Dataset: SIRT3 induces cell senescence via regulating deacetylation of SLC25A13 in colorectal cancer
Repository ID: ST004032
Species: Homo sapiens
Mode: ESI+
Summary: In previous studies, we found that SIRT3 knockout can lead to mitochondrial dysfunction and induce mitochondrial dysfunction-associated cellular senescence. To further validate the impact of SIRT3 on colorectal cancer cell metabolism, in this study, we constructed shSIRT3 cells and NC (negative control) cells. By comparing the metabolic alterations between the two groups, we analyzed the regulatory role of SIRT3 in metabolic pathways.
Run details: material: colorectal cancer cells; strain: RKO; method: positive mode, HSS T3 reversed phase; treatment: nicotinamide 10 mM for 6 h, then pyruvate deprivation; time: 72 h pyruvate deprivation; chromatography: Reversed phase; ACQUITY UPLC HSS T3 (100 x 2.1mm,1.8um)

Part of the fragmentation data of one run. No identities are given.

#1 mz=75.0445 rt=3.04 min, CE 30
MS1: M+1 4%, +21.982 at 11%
{"x": [75.044,57.034,58.029,58.066,58.037,56.965],
 "rel": [1.00,0.22,0.04,0.02,0.01,0.01]}

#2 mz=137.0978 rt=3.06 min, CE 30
{"x": [110.035,119.035,94.040],
 "rel": [1.00,0.91,0.66]}

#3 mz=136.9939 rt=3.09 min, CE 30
{"x": [110.035,119.035,94.040],
 "rel": [1.00,0.91,0.69]}

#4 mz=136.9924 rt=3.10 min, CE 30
{"x": [110.035,119.035,94.040],
 "rel": [1.00,0.72,0.67]}

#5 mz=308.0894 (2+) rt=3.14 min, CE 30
{"x": [179.048,76.022,162.021,130.049,84.045,233.058,308.090,144.011,116.016,245.058,170.026,180.051,142.032,215.048,291.063,131.053,163.025,177.032,231.042,58.996,232.046,234.061],
 "rel": [1.00,0.88,0.76,0.35,0.35,0.31,0.29,0.14,0.10,0.06,0.06,0.05,0.05,0.05,0.04,0.04,0.04,0.04,0.03,0.03,0.03,0.03]}

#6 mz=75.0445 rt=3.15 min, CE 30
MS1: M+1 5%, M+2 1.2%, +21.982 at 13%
{"x": [75.044,57.034,58.029,58.066,58.037,56.965],
 "rel": [1.00,0.27,0.07,0.03,0.02,0.01]}

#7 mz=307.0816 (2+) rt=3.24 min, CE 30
{"x": [130.050,84.045,179.048,76.022,162.021,231.042,76.040,233.058,177.032,355.073,235.019,243.043,257.076,275.567,291.063,131.045,144.011,116.016,298.568,245.059,209.005,199.071],
 "rel": [1.00,0.92,0.68,0.43,0.41,0.28,0.23,0.22,0.21,0.20,0.15,0.10,0.09,0.06,0.06,0.06,0.06,0.06,0.06,0.06,0.05,0.04]}

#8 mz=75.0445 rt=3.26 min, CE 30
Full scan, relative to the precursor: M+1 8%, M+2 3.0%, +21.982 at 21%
{"x": [75.045,57.034,58.029,58.066,56.966,58.038],
 "rel": [1.00,0.25,0.06,0.03,0.01,0.01]}

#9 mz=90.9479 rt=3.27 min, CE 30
{"x": [72.938,90.948,65.039,73.047,56.965,63.033,73.084,73.938,79.022,61.011,88.023,75.026],
 "rel": [1.00,0.54,0.39,0.33,0.12,0.08,0.07,0.03,0.02,0.02,0.01,0.01]}

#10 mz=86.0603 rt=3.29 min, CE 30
{"x": [69.070,86.060,57.058,58.066,56.050,53.003,70.074,69.034,67.055],
 "rel": [1.00,0.31,0.27,0.08,0.05,0.05,0.05,0.03,0.01]}

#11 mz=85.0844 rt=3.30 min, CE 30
{"x": [69.070,57.058,58.066,67.055,57.034,53.003,56.050,69.034,56.965,71.073],
 "rel": [1.00,0.26,0.10,0.09,0.05,0.04,0.04,0.03,0.01,0.01]}

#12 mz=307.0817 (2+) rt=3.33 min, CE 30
{"x": [130.049,84.045,179.048,76.022,162.021,231.042,177.032,76.040,355.072,233.058,235.020,257.076,243.042,275.566,131.045,211.020,140.016,199.071,209.004,144.011,102.055,298.571],
 "rel": [1.00,0.93,0.60,0.33,0.33,0.30,0.26,0.23,0.23,0.14,0.14,0.09,0.09,0.07,0.06,0.06,0.06,0.06,0.05,0.05,0.05,0.05]}
